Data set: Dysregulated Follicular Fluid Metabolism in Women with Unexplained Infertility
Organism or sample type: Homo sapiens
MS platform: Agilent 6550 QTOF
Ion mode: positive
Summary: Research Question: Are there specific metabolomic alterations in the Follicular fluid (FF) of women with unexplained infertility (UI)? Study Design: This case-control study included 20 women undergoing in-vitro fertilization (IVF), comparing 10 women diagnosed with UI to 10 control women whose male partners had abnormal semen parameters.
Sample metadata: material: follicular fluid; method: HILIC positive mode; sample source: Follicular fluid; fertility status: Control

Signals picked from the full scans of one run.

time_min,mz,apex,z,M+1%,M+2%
14.58,434.021,1.4e3,-,-,-
14.58,488.247,1.3e3,-,-,-
14.65,422.239,6.7e3,-,-,-
14.65,495.289,6.6e3,1,36,-
14.65,388.146,6.5e3,1,26,-
14.65,298.098,6.3e3,-,-,-
14.65,480.244,5.8e3,1,35,-
14.65,363.202,4.9e3,-,-,-
14.65,450.235,4.7e3,-,-,-
14.65,436.253,4.6e3,-,-,-
14.65,505.275,2.7e3,-,-,-
14.65,564.312,2.6e3,-,-,-
14.65,547.285,2.6e3,-,-,-
14.65,311.195,2.6e3,-,-,-
14.65,533.269,2.4e3,-,-,-
14.65,639.381,2.1e3,-,-,-
14.65,377.133,2.1e3,-,-,-
14.65,399.208,2.0e3,-,-,-
14.65,551.318,2.0e3,-,-,-
14.65,188.173,1.8e3,-,-,-
14.65,624.335,1.8e3,-,-,-
14.65,510.307,1.7e3,-,-,-
14.65,331.090,1.7e3,-,-,-
14.65,449.251,1.7e3,-,-,-
14.65,420.259,1.7e3,-,-,-
14.65,417.212,1.6e3,-,-,-
14.65,308.196,1.6e3,-,-,-
14.65,420.229,1.5e3,-,-,-
14.65,306.145,1.4e3,-,-,-
14.70,454.118,7.3e3,-,-,-
14.70,424.253,6.5e3,-,-,-
14.70,376.148,5.3e3,-,-,-
14.70,313.035,5.2e3,-,-,-
14.70,438.269,4.9e3,1,33,-
14.70,582.324,4.7e3,1,44,-
14.70,286.129,4.7e3,-,-,-
14.70,464.249,4.7e3,-,-,-
14.70,497.305,4.5e3,1,34,-
14.70,407.226,3.9e3,-,-,-
14.70,565.297,3.8e3,1,43,-
14.70,325.190,3.6e3,-,-,-
14.70,459.183,3.6e3,-,-,-
14.70,465.280,3.5e3,-,-,-
14.70,596.338,3.4e3,-,-,-
14.70,594.324,3.4e3,-,-,-
14.70,324.156,3.2e3,-,-,-
14.70,432.148,3.0e3,-,-,-
14.70,508.276,2.9e3,-,-,-
14.70,478.263,2.7e3,-,-,-
14.70,538.330,2.5e3,-,-,-
14.70,447.185,2.4e3,-,-,-
14.70,188.090,2.4e3,-,-,-
14.70,536.316,2.3e3,-,-,-
14.70,431.190,2.3e3,-,-,-
14.70,651.380,2.3e3,-,-,-
14.70,465.240,2.3e3,-,-,-
14.70,491.295,2.2e3,-,-,-
14.70,265.049,2.2e3,-,-,-
14.70,552.347,2.1e3,-,-,-
14.70,391.230,2.0e3,-,-,-
14.70,506.264,1.9e3,-,-,-
14.70,473.199,1.9e3,-,-,-
14.70,140.068,1.9e3,-,-,-
14.70,340.153,1.8e3,-,-,-
14.70,533.305,1.8e3,-,-,-
14.70,567.277,1.5e3,-,-,-
14.70,579.315,1.4e3,-,-,-
14.70,313.144,1.3e3,-,-,-
14.70,530.220,1.3e3,-,-,-
14.78,411.223,7.3e3,1,31,-
14.78,404.142,7.1e3,-,-,-
14.78,523.286,6.9e3,1,40,-
14.78,340.187,6.8e3,-,-,-
14.78,525.301,6.7e3,1,37,-
14.78,192.022,6.2e3,-,-,-
14.78,554.327,6.1e3,1,34,-
14.78,537.302,6.1e3,1,34,-
14.78,309.095,5.4e3,-,-,-
14.78,566.326,5.4e3,-,-,-
14.78,482.260,5.4e3,1,35,-
14.78,351.202,4.9e3,-,-,-
14.78,539.283,4.8e3,1,37,-
14.78,381.207,4.7e3,-,-,-
14.78,355.039,4.2e3,-,-,-
14.78,580.342,4.2e3,1,36,-
14.78,568.341,3.7e3,1,42,-
14.78,507.290,3.7e3,-,-,-
14.78,608.339,3.5e3,-,-,-
14.78,553.297,3.4e3,-,-,-
14.78,377.219,3.3e3,-,-,-
14.78,637.364,3.3e3,-,-,-
14.78,625.364,3.0e3,-,-,-
14.78,535.286,3.0e3,-,-,-
14.78,551.281,2.8e3,-,-,-
14.78,526.331,2.8e3,-,-,-
14.78,490.228,2.7e3,-,-,-
14.78,610.315,2.7e3,-,-,-
14.78,471.088,2.7e3,-,-,-
14.78,653.361,2.7e3,-,-,-
14.78,597.365,2.7e3,-,-,-
